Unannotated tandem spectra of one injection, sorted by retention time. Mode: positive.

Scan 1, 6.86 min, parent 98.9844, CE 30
98.9844:100 / 71.0498:2 / 83.0861:2
55.0551:1 / 81.0706:1 / 58.0294:1
70.0656:1 / 72.0451:1 / 72.9372:1
57.0349:1

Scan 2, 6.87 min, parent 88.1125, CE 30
70.0661:100 / 72.9986:7 / 56.0505:3

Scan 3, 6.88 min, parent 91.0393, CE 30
72.0817:100 / 59.0309:16 / 70.0661:8
77.0409:7 / 73.0460:7

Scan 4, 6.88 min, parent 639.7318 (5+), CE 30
618.3378:100 / 731.4274:91 / 400.1447:54
703.4336:46 / 600.3221:42 / 619.3468:37
732.4263:35 / 235.1177:34 / 942.4666:31
590.3500:26

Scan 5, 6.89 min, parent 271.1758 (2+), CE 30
70.0661:100 / 387.2698:66 / 127.0865:42
242.6665:36 / 274.1858:27 / 155.0817:15
288.2058:12 / 388.2758:12 / 239.1490:10
243.1697:8

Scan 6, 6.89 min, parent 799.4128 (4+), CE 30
731.4293:100 / 400.1432:57 / 703.4249:40
732.4268:37 / 942.4555:31 / 618.3419:28
547.7939:28 / 483.2706:25 / 660.3497:21
668.8661:21

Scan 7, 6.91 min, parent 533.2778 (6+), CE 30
400.1441:100 / 256.1778:97 / 731.4309:80
618.3394:66 / 420.2695:65 / 703.4249:49
403.2443:49 / 527.2568:49 / 471.7352:46
531.3105:46

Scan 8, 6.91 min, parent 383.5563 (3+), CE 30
86.0969:100 / 129.1023:50 / 707.3547:36
570.3076:28 / 354.1832:21 / 708.3522:16
110.0718:14 / 216.1352:13 / 231.1243:12
84.0812:12

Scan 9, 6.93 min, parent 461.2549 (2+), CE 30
86.0969:100 / 136.0759:40 / 129.1020:29
315.1320:23 / 249.1583:18 / 244.0930:15
218.1503:14 / 84.0812:10 / 71.7393:9
242.1872:7

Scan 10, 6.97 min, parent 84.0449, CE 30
84.0453:100 / 56.0506:20 / 55.0551:3
71.9530:1

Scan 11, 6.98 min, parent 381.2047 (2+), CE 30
129.1021:100 / 175.0718:60 / 90.0554:55
72.0816:49 / 88.0401:43 / 130.0506:35
354.8350:28 / 102.0556:24 / 84.0818:24
86.0969:22

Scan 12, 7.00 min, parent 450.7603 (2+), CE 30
72.0816:100 / 86.0969:92 / 129.1022:52
215.1017:23 / 275.1702:21 / 200.1383:19
187.1076:19 / 460.2517:15 / 147.0768:14
169.0969:14

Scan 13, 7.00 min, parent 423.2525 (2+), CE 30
418.2179:100 / 70.0661:100 / 129.1023:67
84.0811:65 / 147.1126:57 / 244.1435:46
130.0855:45 / 300.6856:38 / 600.3663:37
218.1503:36

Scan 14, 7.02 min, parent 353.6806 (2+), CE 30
245.1122:100 / 170.0605:91 / 159.0923:43
70.0661:32 / 132.0813:30 / 129.1021:27
246.1167:7 / 84.0818:7 / 171.0645:7
160.0947:7

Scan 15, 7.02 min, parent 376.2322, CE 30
69.6882:100 / 104.4329:16 / 54.1214:14
129.3433:13 / 69.0891:13 / 80.3485:13
111.3222:12 / 103.0182:11 / 109.6829:11

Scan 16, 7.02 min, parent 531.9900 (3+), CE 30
129.1028:100 / 136.0758:59 / 223.1075:52
268.1639:48 / 157.1335:45 / 120.0811:31
286.1747:30 / 185.1283:24 / 203.1393:23
1109.2812:22

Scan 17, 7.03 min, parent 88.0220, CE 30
70.0661:100 / 72.9986:11 / 69.0705:6
56.0504:5

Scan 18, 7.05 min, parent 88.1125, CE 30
70.0661:100 / 72.9986:8 / 56.0506:4

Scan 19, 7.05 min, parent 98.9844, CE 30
98.9844:100 / 71.0498:1 / 70.0656:1
55.0551:1 / 82.0289:1 / 83.0861:1
72.9348:1

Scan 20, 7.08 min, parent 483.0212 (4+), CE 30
225.0991:100 / 186.1237:66 / 1049.5078:50
572.8070:49 / 581.8053:42 / 647.3510:38
921.4214:36 / 523.3063:33 / 216.1322:31
893.4260:30

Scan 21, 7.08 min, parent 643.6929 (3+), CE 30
225.0990:100 / 1049.5078:58 / 186.1237:58
1293.6945:39 / 1163.6207:32 / 1162.6049:31
1050.5082:31 / 173.1284:26 / 778.9156:25
721.9005:25

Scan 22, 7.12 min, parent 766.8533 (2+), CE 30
716.3452:100 / 944.4565:66 / 133.0615:57
1116.5177:40 / 1301.5690:35 / 232.1305:33
717.3485:31 / 829.4133:31 / 1273.5696:29
186.0870:28

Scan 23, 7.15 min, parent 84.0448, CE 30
84.0453:100 / 56.0502:18 / 55.0551:3
71.9524:1 / 53.0031:1

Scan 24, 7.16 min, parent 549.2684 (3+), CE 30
783.4099:100 / 136.0743:72 / 625.3400:64
425.2657:52 / 129.1023:52 / 646.3524:49
696.3829:44 / 750.3261:34 / 156.0777:33
784.4083:29

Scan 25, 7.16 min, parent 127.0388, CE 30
127.0392:100 / 84.9604:13 / 82.0655:9
81.0706:9 / 109.0645:8 / 84.0812:7
113.0191:7

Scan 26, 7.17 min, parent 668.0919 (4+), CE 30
261.1442:100 / 766.7264:80 / 804.4057:78
804.0908:69 / 187.1454:65 / 761.0609:63
767.0641:63 / 669.7056:54 / 708.0482:53
761.4024:52

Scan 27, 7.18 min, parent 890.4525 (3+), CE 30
804.4103:100 / 1205.6090:78 / 804.0803:71
803.7289:63 / 804.7411:59 / 1061.5743:51
767.0731:46 / 767.3956:46 / 261.1451:45
798.7499:43

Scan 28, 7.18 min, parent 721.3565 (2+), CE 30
562.7752:100 / 554.2615:76 / 554.7679:60
518.2698:57 / 563.2819:56 / 136.0759:47
761.3827:30 / 619.3177:27 / 568.2574:26
1124.5396:22

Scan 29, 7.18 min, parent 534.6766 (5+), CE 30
261.1451:100 / 646.0251:89 / 187.1441:84
707.7267:79 / 708.0483:79 / 766.7308:63
536.6235:61 / 1679.2037:61 / 645.0140:57
601.9879:56

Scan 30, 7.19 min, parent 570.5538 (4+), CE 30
646.3345:100 / 378.1987:91 / 542.7714:52
392.2019:49 / 493.2393:42 / 378.7038:40
647.3353:24 / 543.2754:24 / 783.3882:23
201.1223:23

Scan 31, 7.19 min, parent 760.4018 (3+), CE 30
493.2376:100 / 378.1998:74 / 392.2017:57
542.7703:56 / 493.7353:56 / 646.3335:54
783.3840:39 / 441.7324:29 / 647.3353:24
543.2754:23

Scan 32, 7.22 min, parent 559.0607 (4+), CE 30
795.4590:100 / 795.9526:83 / 696.3829:72
621.3546:71 / 759.9500:64 / 760.4469:60
621.6926:55 / 695.8951:55 / 231.0976:52
659.7260:52

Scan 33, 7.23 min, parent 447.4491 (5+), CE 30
695.8951:100 / 466.2733:75 / 539.9758:72
530.6376:70 / 549.3184:66 / 530.9739:60
696.3829:59 / 531.2990:53 / 621.6926:47
796.4640:42

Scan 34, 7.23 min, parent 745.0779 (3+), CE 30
932.0447:100 / 931.5245:93 / 739.4124:85
795.4614:81 / 231.0980:77 / 259.0922:69
795.9479:68 / 696.3822:66 / 739.0682:65
988.5700:64

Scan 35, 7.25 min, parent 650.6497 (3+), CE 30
182.0805:100 / 136.0765:70 / 293.1115:70
165.0546:54 / 529.2346:52 / 247.1082:42
841.4321:26 / 159.0908:18 / 359.1351:16
530.2437:16

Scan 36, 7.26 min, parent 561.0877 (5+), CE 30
676.8099:100 / 677.3102:76 / 740.8624:47
741.3559:46 / 226.1181:32 / 734.3855:31
861.9394:31 / 677.8166:27 / 804.9088:23
625.3102:23

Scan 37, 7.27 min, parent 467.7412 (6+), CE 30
413.7339:100 / 414.2368:85 / 479.2562:84
676.8057:79 / 370.2235:55 / 479.7560:49
740.8646:48 / 427.2104:41 / 226.1181:37
326.1904:36

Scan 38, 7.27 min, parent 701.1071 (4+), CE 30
734.0455:100 / 740.8630:98 / 1032.0297:92
677.3060:78 / 676.8176:78 / 734.3851:76
1032.5233:76 / 861.9394:62 / 741.3621:51
862.4436:48

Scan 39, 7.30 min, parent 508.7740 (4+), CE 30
410.0257:100 / 572.7939:69 / 225.0993:62
428.0408:61 / 581.8053:56 / 938.4731:46
411.0276:41 / 186.1237:41 / 505.2895:32
1778.9873:29

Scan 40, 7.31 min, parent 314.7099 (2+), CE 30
86.0969:100 / 402.2487:33 / 515.3275:32
89.0605:12 / 289.1646:9 / 199.1809:7
516.3359:7 / 133.0860:7 / 69.0706:6
403.2444:5

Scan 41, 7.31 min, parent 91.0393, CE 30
72.0816:100 / 59.0309:15 / 70.0661:9
73.0466:7 / 77.0415:7 / 65.0394:5
61.0328:3

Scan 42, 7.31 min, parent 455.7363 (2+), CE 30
129.1021:100 / 84.0811:75 / 226.1569:26
70.0661:23 / 120.0810:18 / 520.2441:16
391.2336:15 / 294.1814:14 / 295.0928:10
101.1083:7

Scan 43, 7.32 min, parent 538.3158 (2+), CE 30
120.0810:100 / 129.1021:81 / 186.1235:33
84.0812:25 / 177.1019:18 / 285.1901:17
237.1240:15 / 90.0555:10 / 839.5140:10
86.0969:10

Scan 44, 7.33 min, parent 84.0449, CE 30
84.0453:100 / 56.0506:18 / 55.0551:3

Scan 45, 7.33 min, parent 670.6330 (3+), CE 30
258.1099:100 / 233.0963:99 / 148.0597:90
261.0891:83 / 241.0828:81 / 745.3026:54
259.0920:53 / 376.1169:52 / 794.8463:51
262.1205:50

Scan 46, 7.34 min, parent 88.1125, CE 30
70.0661:100 / 72.9986:9 / 56.0505:4
72.0451:3

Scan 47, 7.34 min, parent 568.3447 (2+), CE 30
86.0968:100 / 445.2865:20 / 199.1806:18
804.4760:15 / 129.1023:13 / 219.1346:13
917.5343:12 / 691.3903:10 / 889.5383:9
673.3700:7

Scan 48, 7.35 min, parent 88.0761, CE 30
88.0761:100 / 70.0661:27 / 72.9987:2
69.0706:1 / 56.0506:1

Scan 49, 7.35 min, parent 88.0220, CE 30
70.0661:100 / 72.9986:9 / 69.0706:7
56.0502:3

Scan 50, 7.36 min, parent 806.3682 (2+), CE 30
129.1030:100 / 203.1035:57 / 464.2175:47
551.2529:45 / 347.1040:43 / 533.2675:42
852.4188:40 / 563.2924:33 / 650.3136:32
632.3093:22

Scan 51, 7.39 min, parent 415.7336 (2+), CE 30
86.0969:100 / 89.0605:49 / 129.1020:44
133.0863:41 / 103.0389:33 / 215.1382:23
374.2422:13 / 84.0812:13 / 70.0661:13
177.1130:12

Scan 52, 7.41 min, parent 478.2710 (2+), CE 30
120.0811:100 / 492.2964:73 / 129.1023:60
707.4283:56 / 176.1069:45 / 221.1297:32
708.4284:21 / 620.3903:20 / 808.4561:20
231.1138:18

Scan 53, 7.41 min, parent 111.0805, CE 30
111.0810:100 / 83.0495:23 / 93.0706:18
55.0551:18 / 84.0819:14 / 70.0661:12

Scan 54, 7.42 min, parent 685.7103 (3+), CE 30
911.9985:100 / 912.4959:84 / 912.9962:33
797.4634:27 / 570.8492:22 / 797.9658:19
798.4698:17 / 903.4893:16 / 571.8200:14
854.9736:13

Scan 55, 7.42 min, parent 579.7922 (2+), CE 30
120.0811:100 / 233.1640:51 / 86.0968:38
129.1025:31 / 237.1335:25 / 245.0763:23
898.4247:22 / 671.2701:19 / 336.2047:11
770.3278:10

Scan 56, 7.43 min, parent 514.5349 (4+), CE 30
684.8988:100 / 685.4109:52 / 571.8157:30
685.9016:26 / 572.3262:17 / 628.3617:15
199.1806:13 / 629.3638:12 / 742.4355:12
628.8550:11

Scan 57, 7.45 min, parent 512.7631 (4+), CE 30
518.2789:100 / 783.4091:89 / 425.2657:88
625.3400:78 / 696.3829:75 / 562.7855:69
156.0759:58 / 554.2603:55 / 554.7681:50
288.2011:48

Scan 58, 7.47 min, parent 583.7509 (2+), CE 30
86.0970:100 / 136.0756:72 / 182.0821:32
551.9164:32 / 165.0544:27 / 187.0714:22
186.0876:20 / 279.0955:16 / 84.0453:15
262.0722:15

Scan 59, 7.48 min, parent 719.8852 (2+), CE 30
288.1174:100 / 1123.6648:70 / 798.4148:69
185.1640:64 / 1226.6185:54 / 1124.6660:38
213.0871:33 / 799.4203:27 / 1011.5341:23
1151.6573:21

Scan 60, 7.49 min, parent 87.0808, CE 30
70.0661:100 / 69.0707:39 / 72.9987:13
56.0506:5

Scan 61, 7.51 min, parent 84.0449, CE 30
84.0453:100 / 56.0506:18 / 55.0551:3
71.9524:1 / 56.9659:1

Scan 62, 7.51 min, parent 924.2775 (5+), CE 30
1316.6771:100 / 1317.6780:71 / 1318.6796:31
658.8427:25 / 1170.6111:24 / 1062.2961:22
977.5182:21 / 1042.5074:20 / 1062.8217:19
1004.4735:16

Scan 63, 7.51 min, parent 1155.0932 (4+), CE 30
1316.6763:100 / 1317.6752:77 / 1416.3971:51
1416.7510:48 / 1526.8116:43 / 1527.8318:41
1416.0432:40 / 1465.7927:27 / 1170.6068:25
1318.6603:25

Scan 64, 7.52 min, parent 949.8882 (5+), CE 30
1444.7242:100 / 1445.7140:80 / 1170.6128:35
1465.7856:32 / 1101.5758:32 / 1101.9155:31
722.8727:31 / 1094.5697:31 / 1369.7078:31
977.5195:30

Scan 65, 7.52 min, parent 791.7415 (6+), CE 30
722.8733:100 / 723.3704:77 / 916.3672:52
789.3859:50 / 714.3583:45 / 1444.7258:44
907.7986:42 / 773.9045:35 / 907.4683:35
819.4366:35

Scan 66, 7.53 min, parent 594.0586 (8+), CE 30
585.2499:100 / 656.3618:42 / 722.8725:39
403.2271:39 / 442.2339:38 / 723.3661:36
716.2982:34 / 714.3565:32 / 543.2736:32
785.4074:30

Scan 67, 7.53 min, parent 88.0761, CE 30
88.0761:100 / 70.0661:27 / 72.9987:2
69.0707:2 / 56.0503:1

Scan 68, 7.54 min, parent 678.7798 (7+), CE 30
722.8720:100 / 723.3706:70 / 585.2484:59
916.3691:34 / 714.3593:32 / 716.2975:29
685.3571:27 / 442.2330:26 / 403.2274:26
723.8648:26

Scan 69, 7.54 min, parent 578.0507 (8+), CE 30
659.3392:100 / 658.8375:87 / 585.2544:74
531.9615:42 / 726.4100:35 / 344.1300:34
515.2594:33 / 739.3940:30 / 716.2856:30
902.1512:29

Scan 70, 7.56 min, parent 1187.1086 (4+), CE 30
1444.7223:100 / 1445.7108:69 / 1459.0977:65
1459.4148:54 / 1458.7805:46 / 1459.7850:43
1466.2603:42 / 1465.7810:40 / 1654.8715:37
1446.7511:33

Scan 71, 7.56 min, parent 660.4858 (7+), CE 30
658.8421:100 / 585.2544:64 / 875.4404:38
785.4092:30 / 916.3752:30 / 1043.5352:29
1004.5078:28 / 901.4578:27 / 650.3291:26
1042.5128:25

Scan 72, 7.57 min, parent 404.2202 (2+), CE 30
336.2042:100 / 318.1935:96 / 70.0661:95
69.6169:92 / 237.1343:77 / 86.0970:67
84.0446:60 / 209.1401:43 / 110.0718:38
132.1017:35

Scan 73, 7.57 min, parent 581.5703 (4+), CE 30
759.4089:100 / 731.4105:82 / 479.2556:56
470.2516:52 / 609.8102:49 / 366.2111:48
1006.5645:38 / 610.3245:37 / 760.4071:37
806.4705:36

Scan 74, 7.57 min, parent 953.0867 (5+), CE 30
1444.7292:100 / 1445.7330:59 / 1170.6187:52
722.8782:46 / 823.6840:45 / 955.8340:39
823.4374:37 / 1298.6510:33 / 1281.6422:33
1030.8627:33

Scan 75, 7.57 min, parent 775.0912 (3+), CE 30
759.4110:100 / 731.4107:74 / 1006.5612:56
230.1511:45 / 609.8213:37 / 806.4717:36
574.3195:33 / 1219.6746:31 / 1218.6318:30
470.2525:30

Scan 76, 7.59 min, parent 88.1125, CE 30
70.0661:100 / 72.9987:9 / 69.0706:4
56.0506:4 / 72.0451:3

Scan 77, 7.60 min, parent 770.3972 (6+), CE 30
658.8428:100 / 659.3403:85 / 908.1434:66
661.3198:60 / 1316.6802:59 / 1004.5079:57
926.5089:51 / 3940.9937:43 / 585.2544:43
763.9193:41

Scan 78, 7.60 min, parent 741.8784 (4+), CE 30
226.1177:100 / 886.3408:77 / 244.1291:53
213.0877:40 / 773.3171:35 / 530.1857:34
887.3779:28 / 240.1341:28 / 849.4053:26
569.2607:25

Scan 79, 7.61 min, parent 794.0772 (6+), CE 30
729.8750:100 / 730.3825:87 / 803.3911:49
916.3511:46 / 1170.6097:39 / 417.2454:38
685.3530:37 / 544.2131:36 / 907.4664:36
785.4077:35

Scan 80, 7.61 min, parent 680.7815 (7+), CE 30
729.8715:100 / 730.3779:64 / 585.2453:54
716.2940:34 / 656.3582:34 / 721.3613:32
442.2332:32 / 916.3526:29 / 785.4003:27
730.8827:27

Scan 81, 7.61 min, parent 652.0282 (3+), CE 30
684.8992:100 / 685.4084:74 / 685.9012:27
570.8470:16 / 199.1799:11 / 571.8124:10
628.3617:10 / 912.4938:9 / 783.4714:9
686.4169:9

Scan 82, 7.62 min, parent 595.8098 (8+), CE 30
585.2491:100 / 442.2321:49 / 656.3667:46
785.4011:42 / 417.2442:41 / 716.2911:37
729.8721:35 / 355.1650:35 / 544.2132:34
628.3615:32

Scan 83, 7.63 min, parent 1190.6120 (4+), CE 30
1458.7283:100 / 1459.7318:70 / 1465.7800:53
1463.7610:52 / 1466.2592:39 / 1464.0797:39
1463.4423:36 / 1369.7021:34 / 1101.5707:32
1668.8794:32

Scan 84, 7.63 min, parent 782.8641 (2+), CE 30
585.3056:100 / 1170.5367:99 / 813.4181:95
985.4526:88 / 1241.6062:61 / 136.0761:57
262.0718:53 / 279.0995:52 / 1171.5199:49
698.3894:48

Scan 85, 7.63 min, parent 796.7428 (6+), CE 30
730.3880:100 / 729.8774:87 / 685.3604:61
778.1531:52 / 777.9061:48 / 913.4879:43
649.8260:41 / 355.1597:41 / 912.4936:41
786.4122:39

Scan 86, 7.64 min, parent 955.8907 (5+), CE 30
1458.7333:100 / 1459.7413:68 / 1369.7068:56
1107.5658:56 / 1170.6165:52 / 355.1597:49
1036.8531:46 / 994.5276:44 / 585.2543:42
823.4375:41

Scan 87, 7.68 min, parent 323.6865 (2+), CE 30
86.0969:100 / 132.1016:44 / 254.1251:38
70.0661:37 / 487.2801:31 / 271.1506:31
120.0811:23 / 515.2700:22 / 70.8345:18
488.2798:17

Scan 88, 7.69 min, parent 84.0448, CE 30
84.0453:100 / 56.0502:19 / 55.0552:3
56.9659:1 / 71.9530:1

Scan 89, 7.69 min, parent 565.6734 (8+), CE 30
569.2578:100 / 689.3560:83 / 679.8607:76
1032.5256:75 / 903.4856:74 / 680.3654:58
802.4422:48 / 560.3217:41 / 1033.5282:35
1358.7136:35

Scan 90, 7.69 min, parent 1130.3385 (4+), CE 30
1358.7123:100 / 1388.7463:85 / 1388.4027:82
1389.0900:74 / 1359.7089:65 / 1389.3846:46
1388.0593:26 / 1360.7524:25 / 1389.7285:24
1382.7285:22

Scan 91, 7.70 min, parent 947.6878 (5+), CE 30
1095.8063:100 / 1096.0817:97 / 1095.5656:88
1096.3226:68 / 1574.8202:48 / 905.4421:46
787.8953:45 / 1575.8270:38 / 788.3986:35
1095.3248:33

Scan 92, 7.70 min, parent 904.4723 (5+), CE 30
1358.7113:100 / 1041.8071:74 / 1359.7079:68
1041.5521:66 / 1042.0624:61 / 1032.5238:59
679.8754:48 / 1174.6495:41 / 689.3555:36
1042.3176:36

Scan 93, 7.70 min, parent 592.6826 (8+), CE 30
787.8965:100 / 569.2585:96 / 788.4005:81
905.4464:59 / 1119.5818:43 / 788.9034:38
776.3841:37 / 519.2859:36 / 1248.6085:36
688.8617:32

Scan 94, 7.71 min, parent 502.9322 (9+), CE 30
689.3558:100 / 903.4847:93 / 1032.5264:80
679.8616:67 / 456.2046:63 / 560.3229:62
680.3649:59 / 802.4432:54 / 569.2581:44
486.2584:43

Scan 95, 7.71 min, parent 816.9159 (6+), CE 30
886.3705:100 / 788.4010:99 / 787.8983:92
905.4427:50 / 887.3685:41 / 530.1971:31
776.3855:30 / 773.3170:30 / 1248.6122:28
906.4326:28

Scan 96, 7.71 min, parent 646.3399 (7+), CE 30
679.8759:100 / 569.2569:92 / 689.3550:90
903.4846:90 / 1032.5232:83 / 886.3641:82
680.3641:79 / 1358.7114:57 / 802.4399:53
560.3203:51

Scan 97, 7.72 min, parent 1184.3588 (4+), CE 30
1460.7338:100 / 1461.1045:99 / 1574.8160:95
1460.4161:84 / 1575.8223:74 / 1461.4225:65
1460.0986:34 / 1576.8295:31 / 1461.7404:29
1455.0845:24

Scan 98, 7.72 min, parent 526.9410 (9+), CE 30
787.8976:100 / 905.4449:95 / 788.4011:82
776.3838:68 / 456.2048:66 / 739.3923:62
519.2875:61 / 1119.5760:60 / 569.2532:55
648.3334:52

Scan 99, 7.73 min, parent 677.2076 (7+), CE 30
787.8968:100 / 788.4003:76 / 886.3676:53
569.2583:51 / 905.4460:47 / 788.9029:35
1119.5795:33 / 1248.6118:31 / 773.3133:28
776.3836:28

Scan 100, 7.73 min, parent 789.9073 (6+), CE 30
787.8981:100 / 788.4016:77 / 886.3707:70
905.4221:45 / 1119.5469:32 / 887.3652:31
917.5056:30 / 1248.6129:28 / 776.3846:28
934.9904:28

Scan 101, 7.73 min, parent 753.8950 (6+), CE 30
886.3674:100 / 679.8763:83 / 1358.7133:70
1032.5239:69 / 903.4847:67 / 689.3554:62
680.3648:58 / 1359.7122:43 / 887.3639:41
802.4414:38

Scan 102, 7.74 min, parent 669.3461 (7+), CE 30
886.3508:100 / 689.3599:99 / 679.8631:86
569.2607:83 / 1032.5286:78 / 680.3677:74
802.4453:61 / 680.8730:54 / 903.4891:51
1033.5048:46

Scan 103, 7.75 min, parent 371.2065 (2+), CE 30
116.0707:100 / 70.0661:81 / 127.0864:41
587.3306:27 / 155.0814:22 / 89.0603:18
410.2544:18 / 598.3519:16 / 69.6365:15
117.0736:13

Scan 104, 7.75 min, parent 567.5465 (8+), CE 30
569.2579:100 / 689.3580:83 / 917.5075:60
687.3900:59 / 679.8631:55 / 703.3718:54
686.8775:50 / 903.4891:50 / 574.3311:44
1046.5470:42

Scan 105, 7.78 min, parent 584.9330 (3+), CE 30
233.0963:100 / 166.0872:91 / 188.0734:67
246.0759:56 / 261.0892:49 / 376.1158:43
121.0852:37 / 263.1015:36 / 201.1223:35
200.0714:29

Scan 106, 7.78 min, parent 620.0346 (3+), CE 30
750.9472:100 / 751.4540:86 / 755.9495:60
742.9499:52 / 756.4428:47 / 764.9589:45
199.1089:42 / 656.9176:38 / 751.9640:37
743.4487:37

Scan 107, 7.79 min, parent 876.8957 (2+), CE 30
233.0964:100 / 376.1163:78 / 261.0891:75
1117.4897:73 / 263.1011:42 / 1374.5848:40
188.0730:40 / 280.1290:37 / 246.0762:32
1114.5206:31

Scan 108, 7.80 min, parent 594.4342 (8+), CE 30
569.2587:100 / 794.9094:94 / 795.4187:71
919.4590:55 / 795.9315:47 / 1133.5653:44
533.2989:36 / 1032.5286:35 / 790.4225:35
920.4669:35

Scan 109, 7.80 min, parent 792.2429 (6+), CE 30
795.4158:100 / 794.9064:96 / 886.3702:83
919.4547:49 / 795.9080:45 / 938.5022:34
569.2576:33 / 1262.6151:31 / 790.4206:30
920.4592:30

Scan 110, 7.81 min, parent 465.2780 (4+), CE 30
621.3822:100 / 132.1023:98 / 750.9481:81
751.4533:79 / 656.9199:69 / 755.9482:61
621.8821:57 / 213.1384:56 / 705.4307:54
756.4399:50

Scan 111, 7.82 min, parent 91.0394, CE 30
72.0817:100 / 91.0393:27 / 59.0308:18
73.0460:11 / 77.0409:7 / 58.0344:3

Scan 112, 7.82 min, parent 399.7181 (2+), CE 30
116.0708:100 / 70.0661:95 / 587.3310:27
342.6932:23 / 115.0506:19 / 684.3730:17
87.0557:16 / 215.1382:16 / 569.3125:13
169.1327:13

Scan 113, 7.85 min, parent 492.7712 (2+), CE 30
72.0816:100 / 205.0833:75 / 90.0554:36
369.1782:36 / 129.1018:35 / 170.0454:28
187.0709:28 / 88.0401:25 / 681.3980:24
155.0820:22

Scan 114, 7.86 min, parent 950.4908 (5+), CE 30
1099.3265:100 / 1099.5685:74 / 1099.0845:59
1099.8107:54 / 794.9052:39 / 919.4551:36
1100.0874:36 / 947.2872:34 / 950.5031:34
795.4254:31

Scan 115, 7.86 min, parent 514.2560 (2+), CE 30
86.0968:100 / 120.0658:68 / 217.0814:62
563.2570:37 / 680.3339:35 / 213.1229:29
468.1831:29 / 235.0938:28 / 72.0816:27
130.0493:26

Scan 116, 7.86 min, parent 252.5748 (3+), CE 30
58.0659:100 / 140.1438:57 / 98.9843:25
477.4415:17 / 308.7911:17 / 365.3149:16
197.1172:11 / 57.0708:9 / 309.2927:7
391.3268:6

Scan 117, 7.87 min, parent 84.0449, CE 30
84.0453:100 / 56.0506:19 / 55.0551:2
71.9524:1 / 56.9659:1

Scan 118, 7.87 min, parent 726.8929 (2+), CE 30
302.1351:100 / 1123.6620:93 / 185.1639:79
812.4174:70 / 213.0880:58 / 1124.6652:52
1240.6443:42 / 1151.6501:39 / 911.5064:37
216.0991:35

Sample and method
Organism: Homo sapiens
Instrument: Agilent 6545 QTOF
Preparation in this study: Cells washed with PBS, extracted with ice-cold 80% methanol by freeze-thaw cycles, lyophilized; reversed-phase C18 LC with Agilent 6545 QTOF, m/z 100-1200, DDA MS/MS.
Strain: MDA-MB-231
Extract: 80% methanol
Genotype: control (empty vector)
Material: breast cancer cells
This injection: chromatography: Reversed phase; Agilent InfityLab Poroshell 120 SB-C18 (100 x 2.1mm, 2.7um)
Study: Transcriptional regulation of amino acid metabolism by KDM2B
